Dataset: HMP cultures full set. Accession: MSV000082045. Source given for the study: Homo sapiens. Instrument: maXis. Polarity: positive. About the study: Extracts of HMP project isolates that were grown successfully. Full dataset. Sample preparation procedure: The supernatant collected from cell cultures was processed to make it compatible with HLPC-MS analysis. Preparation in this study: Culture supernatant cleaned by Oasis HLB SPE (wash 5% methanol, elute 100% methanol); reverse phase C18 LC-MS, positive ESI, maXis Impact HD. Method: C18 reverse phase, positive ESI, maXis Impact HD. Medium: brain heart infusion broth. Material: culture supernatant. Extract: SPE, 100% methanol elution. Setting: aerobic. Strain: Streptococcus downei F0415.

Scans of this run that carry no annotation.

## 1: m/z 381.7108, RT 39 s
84.0430;6
84.0802;8
91.0532;9
119.0494;16
129.0623;5
129.1017;31
136.0753;100
137.0782;6
147.0438;11
156.0792;5
181.0958;13
202.0889;5
215.1388;26
222.1226;4
239.1529;6
240.1349;16
257.1232;6
283.1492;4
291.1769;6
292.1317;5
343.2327;5
373.1990;5

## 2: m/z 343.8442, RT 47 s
84.0803;42
85.0830;10
86.0946;11
110.0711;100
115.0877;19
129.1017;33
147.1093;15
155.0835;32
173.0886;22
189.0972;8
217.1343;16
226.1223;10
230.1138;10
240.1270;42
244.1670;45
245.1401;12
284.1656;9
288.1490;16
306.1527;10
320.1479;20
322.8470;36
343.8436;18

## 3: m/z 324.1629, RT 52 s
82.0612;9
112.0882;16
120.0789;17
141.1028;10
155.0842;10
164.0930;36
178.0889;22
183.1258;18
183.1479;24
184.1547;10
195.0752;9
200.1514;31
201.0866;14
210.0889;99
211.0886;11
229.1509;21
235.1331;10
244.1383;10
269.1631;50
271.1500;12
272.1350;100
292.1626;61

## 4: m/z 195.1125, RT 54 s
95.0228;5
98.0622;15
107.0459;4
112.0889;4
120.0787;7
124.0084;5
130.0908;7
135.0468;8
154.0733;4
165.1035;6
192.1008;5
195.1145;100

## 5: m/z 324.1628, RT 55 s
86.0946;11
112.0872;10
129.1032;5
157.1080;6
164.0926;19
178.0917;7
183.1489;25
195.0813;8
200.1528;13
201.0827;9
210.0889;100
211.0931;7
213.0882;12
229.1539;22
230.1530;6
244.1350;4
255.1105;5
269.1599;27
272.1339;63
273.1350;8
292.1635;51
301.1594;18

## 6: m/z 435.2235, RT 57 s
110.0700;12
136.0753;33
137.0783;5
150.0558;5
173.0929;100
174.0925;9
187.1078;6
195.1157;6
203.1042;13
211.1173;5
217.1142;11
223.0985;6
235.1427;9
236.1465;14
246.1195;5
251.1921;5
263.1056;7
266.1267;12
324.1548;5
337.2208;5
394.1944;6
432.8835;6

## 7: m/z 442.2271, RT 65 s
86.0613;35
86.0965;41
143.0774;15
144.0833;13
147.0623;16
158.0905;13
171.0758;59
171.1156;12
195.0721;19
209.1145;18
227.1002;16
230.1176;18
256.1714;13
370.6743;17
378.6792;17
378.7104;18
398.6795;15
416.2241;100
417.2238;19
426.2185;15
440.2698;14
442.2308;24

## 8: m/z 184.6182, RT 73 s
83.0614;8
86.0964;40
110.0720;100
111.0402;4
111.0755;12
112.9596;6
138.0699;4
140.1095;5
156.0765;5
163.9694;5
164.0692;5
164.1184;7

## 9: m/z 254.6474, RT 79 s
81.0688;7
86.0961;100
109.0640;5
110.0699;77
111.0729;9
156.0763;7
157.1327;93
158.1375;6
166.0610;27
178.1325;6
182.0988;16
185.1190;5
186.1292;7
197.1302;12
200.1475;7
209.1044;14
210.0805;7
211.1464;7
227.1124;52
235.1161;32
237.0940;17
246.1654;6

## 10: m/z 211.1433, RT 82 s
84.9606;20
86.0460;5
87.0997;6
98.0578;12
114.0901;21
115.0860;10
123.0365;11
124.0307;10
125.0718;10
125.9831;8
126.0721;7
138.1269;5
145.0461;11
149.0576;7
151.0875;8
154.0692;11
165.1025;8
180.9735;11
183.1489;15
186.9642;10
186.9842;6
211.1468;100

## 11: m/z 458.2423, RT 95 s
84.0791;9
86.0967;13
116.0741;23
129.1015;52
181.1445;9
183.1475;15
197.1276;9
197.1636;21
203.1039;29
204.0999;13
229.1590;12
251.1488;10
261.1203;13
274.1320;9
321.1902;10
341.2523;35
342.2532;12
360.6886;100
361.1867;25
450.6712;9
456.2599;20
456.3197;28

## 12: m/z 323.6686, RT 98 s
86.0621;19
86.0942;7
111.0533;8
113.0920;11
120.0805;100
125.0101;8
145.0953;8
158.0524;6
171.0635;6
177.1028;31
181.0302;7
181.0572;6
191.0936;14
193.1134;9
195.1183;8
199.9989;6
205.0999;7
226.1534;8
229.0379;10
250.1433;7
272.1658;8
299.0970;10

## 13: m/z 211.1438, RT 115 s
84.9602;11
97.9882;9
98.0594;8
99.0628;7
114.0697;9
114.0904;22
119.0493;13
134.9390;8
136.0776;11
149.0536;13
169.0792;8
170.0109;11
183.1564;7
185.0999;6
200.0679;8
201.0127;9
211.1455;100

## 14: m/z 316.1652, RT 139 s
86.0957;4
104.0523;19
112.0861;11
115.0856;4
183.1236;11
183.1478;5
188.0933;20
200.1502;18
202.0925;6
213.0861;10
227.1124;6
229.1543;32
230.1568;5
255.1072;6
272.1348;100
273.1365;13
292.1651;5

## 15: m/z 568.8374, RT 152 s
129.1016;5
213.0872;7
226.1189;11
230.1135;100
231.1164;12
339.2031;4
468.2451;4

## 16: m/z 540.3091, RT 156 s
86.0956;40
126.0537;7
141.1010;6
155.1173;13
183.1128;8
183.1508;11
200.1395;56
201.1442;9
211.1438;11
215.1393;100
216.1453;13
228.1338;20
272.1613;8
308.1955;12
312.1913;8
316.1857;9
325.1884;6
336.1536;6
409.2433;5
417.7388;12
418.2441;7
537.3010;8

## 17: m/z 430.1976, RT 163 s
84.0421;3
86.0963;7
135.0736;2
156.0303;3
167.0664;3
169.1383;3
183.1108;2
195.0799;2
207.1013;2
211.0425;3
219.0007;3
221.1016;3
245.0466;3
261.1281;4
310.1587;9
316.1403;5
365.1840;4
380.6641;33
381.1632;11
383.1654;4
407.1981;3
430.1971;100

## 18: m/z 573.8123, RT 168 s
118.0859;10
171.1487;18
195.1121;4
199.1436;10
344.1753;5
426.2216;12
458.1887;4
474.7454;100
475.2457;39
475.7502;20
476.2393;5
526.2598;5
572.3074;6

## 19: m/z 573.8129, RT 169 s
120.0822;23
135.0374;6
150.0932;5
187.1037;9
197.1275;8
199.1460;8
200.9987;6
230.1774;6
239.1071;6
261.1619;5
292.6805;7
344.1825;7
426.7144;9
427.2738;5
449.2463;6
467.2841;5
474.7427;100
475.2441;33
475.7799;7
521.2164;6
565.3094;6
572.3075;8

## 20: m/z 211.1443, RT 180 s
86.0968;14
97.0654;6
98.0607;9
122.0931;7
125.0753;11
137.0233;9
138.1260;11
140.1422;9
147.9394;6
154.0577;7
155.0800;4
157.0777;7
167.1263;8
183.1106;7
192.0986;7
201.0038;4
209.1416;9
211.1470;100

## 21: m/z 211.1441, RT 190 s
74.9297;8
86.0944;13
87.1060;9
102.9475;8
104.8821;5
110.9732;10
137.0761;9
153.0649;10
154.0756;6
168.9386;6
183.1523;17
192.1481;6
211.1469;100

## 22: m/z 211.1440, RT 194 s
86.0944;22
97.0295;15
98.0528;15
124.0267;14
125.9869;9
136.0678;6
143.9961;10
149.9085;8
154.0731;8
161.9550;13
169.8376;12
183.1472;6
193.0224;9
205.9019;9
211.1474;100

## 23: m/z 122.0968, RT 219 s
105.0697;100
122.0954;7

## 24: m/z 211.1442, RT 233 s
86.0994;13
98.0582;8
114.0930;14
126.0909;8
140.1467;7
150.1040;7
154.0721;6
155.0751;6
174.0807;8
183.1484;14
201.0800;5
209.1382;5
211.1459;100

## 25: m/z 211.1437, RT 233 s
86.0943;16
98.0602;20
114.0922;8
120.0512;8
123.1151;6
126.0774;7
140.1172;6
148.9372;11
183.1766;10
184.1471;9
185.1568;8
186.9657;6
196.0880;6
198.0332;6
211.1457;100

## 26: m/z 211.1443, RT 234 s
86.0969;26
114.0896;4
115.9644;5
130.9982;4
135.0848;5
140.9835;6
149.9426;5
152.9881;4
154.0714;9
171.0480;17
175.9554;6
183.9111;8
195.1169;4
200.0543;8
211.1452;100

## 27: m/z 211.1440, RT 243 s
93.0448;7
95.0810;6
112.9880;6
114.0869;6
134.9405;15
143.9938;10
170.9906;7
171.0155;7
176.1257;10
176.9795;13
183.1451;23
211.1478;100

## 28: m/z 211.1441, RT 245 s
86.0952;8
98.0602;6
100.0724;9
110.0575;7
119.0467;7
156.1520;6
169.0167;9
179.0290;12
183.1633;9
206.1326;9
211.1457;100

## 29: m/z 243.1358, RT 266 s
120.0854;15
124.0381;9
154.0763;7
178.9988;7
182.0469;9
208.0819;11
208.1667;7
217.0212;7
219.0495;5
224.1644;6
243.1376;100

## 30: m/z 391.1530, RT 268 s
133.0759;9
206.9966;7
208.1052;12
209.0009;10
228.9065;5
264.8690;12
268.8787;9
291.1125;7
303.1227;8
308.8736;12
311.9341;5
314.0094;5
315.2583;9
318.8551;7
342.8828;8
348.1009;8
353.0663;9
356.8973;12
358.9892;18
359.8751;14
391.1498;100

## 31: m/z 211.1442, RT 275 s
76.9259;10
84.0842;8
84.9454;8
87.0990;5
137.0975;11
149.9386;7
151.1259;8
162.0066;11
183.1129;8
183.1393;9
187.0580;11
195.9593;8
211.1454;100

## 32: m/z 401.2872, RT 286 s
155.1074;10
164.9861;7
171.0212;9
205.0103;8
235.0775;10
249.0575;8
253.0514;10
269.9272;5
271.1009;9
289.2035;10
319.9384;12
330.9327;9
332.1422;7
337.0768;6
342.9314;9
351.9478;14
401.2864;100

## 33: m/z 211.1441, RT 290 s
86.0945;41
90.9037;12
95.0788;11
98.0619;25
105.0322;8
115.0078;8
115.0737;12
125.9885;11
149.0610;11
154.0728;9
156.1783;5
169.0941;9
175.9608;19
183.1525;10
186.9714;8
190.0042;6
191.8402;8
211.1461;100

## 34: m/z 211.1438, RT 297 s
86.0955;31
98.0598;9
114.0913;10
131.9314;13
137.0392;11
141.1489;10
161.0660;11
183.9123;7
211.1453;100

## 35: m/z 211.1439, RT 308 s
74.9311;7
80.9459;4
86.0982;19
90.9034;7
97.0631;7
98.0610;7
111.0759;6
131.9341;9
133.9842;10
138.1260;12
151.1038;7
154.9705;7
168.9177;7
170.0148;8
183.1398;8
211.1452;100

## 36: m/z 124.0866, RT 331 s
113.9683;10
124.0872;100

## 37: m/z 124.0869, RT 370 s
123.0919;13
123.1151;4
124.0408;15
124.0604;4
124.0864;100
124.1393;6

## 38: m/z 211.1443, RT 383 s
84.9603;7
86.0975;23
98.0598;15
114.0958;5
131.9341;6
149.9402;6
155.9779;10
165.1036;8
167.0382;12
168.1414;8
183.1526;11
193.0706;7
211.1464;100

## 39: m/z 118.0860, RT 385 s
94.9437;11
118.0868;100

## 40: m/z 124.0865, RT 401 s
98.0819;9
106.0715;25
112.9512;13
115.9652;6
116.9647;8
124.0880;100

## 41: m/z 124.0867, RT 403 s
84.0532;4
111.0242;5
111.9438;5
124.0882;100

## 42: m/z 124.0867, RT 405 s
83.0563;7
106.0668;9
115.9613;14
116.9696;4
124.0879;100

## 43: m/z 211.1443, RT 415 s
86.0889;8
114.0910;5
131.0585;11
148.9480;7
152.1510;6
166.0945;6
168.1021;8
211.1463;100

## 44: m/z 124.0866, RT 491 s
121.0246;3
124.0877;100

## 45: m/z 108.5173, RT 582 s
93.0441;100
102.9414;81

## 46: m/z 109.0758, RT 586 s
88.0139;8
109.0745;100

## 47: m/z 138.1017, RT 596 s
83.0613;7
93.0695;7
97.0730;9
99.0528;11
99.0801;8
99.0907;8
121.0781;8
122.0832;10
133.9248;7
138.1042;100

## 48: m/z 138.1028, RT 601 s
79.0543;16
81.0223;31
97.0741;18
98.0708;24
99.0967;36
109.0513;27
109.0778;16
118.0688;20
120.0638;29
120.0777;22
122.0761;14
138.0993;100
